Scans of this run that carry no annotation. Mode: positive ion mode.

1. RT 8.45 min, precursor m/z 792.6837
88.113 <0.13> | 369.354 <0.01> | 493.387 <0.14> | 495.404 <0.01> | 519.402 <0.03> | 575.500 <0.01> | 577.515 <0.01> | 603.532 <0.05> | 775.634 <0.02> | 790.133 <0.01> | 792.678 <1.00>

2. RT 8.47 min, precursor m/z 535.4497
95.086 <0.01> | 119.089 <0.01> | 121.103 <0.01> | 175.148 <0.01> | 247.165 <0.02> | 255.203 <0.02> | 259.168 <0.03> | 264.270 <0.15> | 265.260 <0.03> | 265.271 <0.09> | 266.247 <0.01> | 273.184 <0.01> | 282.278 <0.03> | 294.281 <0.05> | 295.280 <0.05> | 295.294 <0.01> | 327.225 <0.02> | 367.327 <0.03> | 369.350 <0.13> | 381.347 <0.01> | 393.348 <0.03> | 440.138 <0.02> | 475.291 <0.01> | 517.429 <0.02> | 517.516 <0.43> | 518.413 <0.06> | 533.832 <0.03> | 535.449 <1.00>

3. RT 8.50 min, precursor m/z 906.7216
277.216 <0.04> | 490.360 <0.05> | 491.364 <0.03> | 571.469 <0.04> | 575.502 <0.10> | 576.505 <0.19> | 577.510 <0.21> | 588.465 <0.03> | 589.476 <0.12> | 590.482 <0.13> | 591.486 <0.17> | 595.472 <0.03> | 597.485 <0.05> | 609.459 <0.03> | 611.463 <0.04> | 613.479 <0.08> | 614.484 <0.21> | 615.487 <0.28> | 616.498 <0.04> | 617.502 <0.04> | 746.604 <0.12> | 747.600 <0.38> | 757.624 <0.05> | 771.639 <0.03> | 853.718 <0.22> | 870.732 <0.03> | 871.721 <1.00> | 889.688 <0.16>

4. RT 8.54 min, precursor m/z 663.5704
135.117 <0.03> | 147.117 <0.04> | 161.132 <0.05> | 175.148 <0.03> | 201.164 <0.02> | 243.211 <0.03> | 273.255 <0.03> | 277.216 <0.07> | 295.226 <0.13> | 369.351 <1.00> | 477.442 <0.05> | 495.265 <0.04> | 549.466 <0.03> | 551.328 <0.04> | 607.385 <0.04> | 645.555 <0.06> | 663.564 <0.91>

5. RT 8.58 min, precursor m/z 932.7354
479.369 <0.04> | 490.367 <0.04> | 491.370 <0.04> | 493.378 <0.03> | 571.474 <0.06> | 577.514 <0.08> | 578.523 <0.10> | 579.526 <0.13> | 595.469 <0.03> | 597.489 <0.12> | 601.511 <0.06> | 602.522 <0.10> | 603.522 <0.13> | 613.476 <0.08> | 614.488 <0.16> | 615.491 <0.25> | 616.501 <0.12> | 617.505 <0.12> | 641.514 <0.06> | 772.616 <0.09> | 773.620 <0.23> | 783.634 <0.04> | 797.656 <0.11> | 869.744 <0.03> | 879.734 <0.31> | 897.736 <1.00> | 914.765 <0.06> | 915.725 <0.04>

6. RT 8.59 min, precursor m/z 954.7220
307.204 <0.04> | 313.272 <0.03> | 339.289 <0.02> | 437.326 <0.04> | 463.342 <0.07> | 475.342 <0.05> | 575.499 <0.07> | 576.506 <0.03> | 577.516 <1.00> | 601.518 <0.05> | 603.530 <0.05> | 619.467 <0.03> | 637.482 <0.10> | 639.494 <0.03> | 645.485 <0.03> | 663.494 <0.19> | 719.579 <0.03> | 731.579 <0.04> | 767.620 <0.03> | 769.630 <0.06> | 771.611 <0.04> | 781.632 <0.15> | 809.654 <0.03> | 821.667 <0.03> | 901.726 <0.80> | 919.733 <0.47> | 936.759 <0.03> | 937.746 <0.04>

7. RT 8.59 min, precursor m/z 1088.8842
277.219 <0.03> | 295.229 <0.16> | 367.339 <0.02> | 369.351 <0.96> | 391.285 <0.04> | 577.518 <0.03> | 663.570 <0.20> | 680.599 <0.03> | 698.606 <1.00> | 1028.736 <0.05> | 1028.778 <0.03> | 1088.887 <0.19>

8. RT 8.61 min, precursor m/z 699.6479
135.118 <0.02> | 147.116 <0.03> | 161.133 <0.04> | 277.217 <0.03> | 295.228 <0.08> | 296.230 <0.05> | 369.352 <0.69> | 370.355 <1.00> | 664.573 <0.20> | 681.598 <0.02>

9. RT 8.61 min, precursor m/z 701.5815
147.117 <0.06> | 161.134 <0.05> | 175.150 <0.02> | 189.164 <0.03> | 243.211 <0.04> | 247.239 <0.02> | 273.258 <0.03> | 287.274 <0.03> | 315.195 <0.05> | 333.206 <0.24> | 367.345 <0.04> | 369.351 <1.00> | 370.355 <0.22> | 371.359 <0.17> | 372.364 <0.09> | 383.372 <0.09> | 666.586 <0.11> | 683.537 <0.05> | 684.636 <0.05> | 699.317 <0.03>

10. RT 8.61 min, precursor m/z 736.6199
88.113 <0.05> | 135.118 <0.03> | 147.116 <0.03> | 161.134 <0.04> | 189.164 <0.02> | 203.181 <0.02> | 215.177 <0.03> | 243.211 <0.04> | 247.245 <0.03> | 287.273 <0.02> | 301.216 <0.08> | 319.226 <0.03> | 333.201 <0.02> | 351.216 <0.03> | 369.350 <1.00> | 370.354 <0.03> | 383.367 <0.66> | 537.430 <0.02> | 549.472 <0.03> | 551.441 <0.04> | 631.614 <0.04> | 669.564 <0.19> | 683.571 <0.08> | 687.571 <0.09> | 701.584 <0.22> | 719.559 <0.10>

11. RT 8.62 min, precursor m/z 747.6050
135.118 <0.03> | 201.165 <0.02> | 244.214 <0.02> | 259.243 <0.02> | 262.255 <0.03> | 333.201 <0.04> | 344.231 <0.03> | 347.176 <0.10> | 369.352 <0.38> | 370.357 <0.38> | 397.382 <0.03> | 403.238 <0.04> | 432.351 <0.03> | 459.299 <0.03> | 630.613 <0.08> | 648.594 <0.02> | 648.619 <0.02> | 648.630 <0.04> | 669.559 <0.05> | 687.524 <0.05> | 687.581 <0.05> | 687.610 <0.05> | 691.584 <0.03> | 712.574 <0.02> | 730.563 <0.03> | 730.591 <0.02> | 730.634 <0.07> | 747.597 <1.00>

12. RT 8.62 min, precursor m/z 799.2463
59.063 <0.07> | 113.136 <0.02> | 114.139 <0.01> | 149.023 <0.07> | 150.031 <0.02> | 167.036 <0.01> | 168.037 <0.01> | 184.075 <0.04> | 261.143 <0.01> | 279.158 <0.02> | 371.137 <0.02> | 391.285 <0.28> | 392.197 <0.01> | 392.284 <0.21> | 543.415 <0.01> | 571.478 <0.01> | 599.496 <0.01> | 603.543 <0.03> | 781.572 <0.05> | 799.251 <1.00>

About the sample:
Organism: Rattus norvegicus
Sample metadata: method: reversed phase LC-QTOF; time: 52 weeks of diet; feeding state: Fed; material: plasma; genotype: low capacity runner; treatment: caloric restriction 40%
Project: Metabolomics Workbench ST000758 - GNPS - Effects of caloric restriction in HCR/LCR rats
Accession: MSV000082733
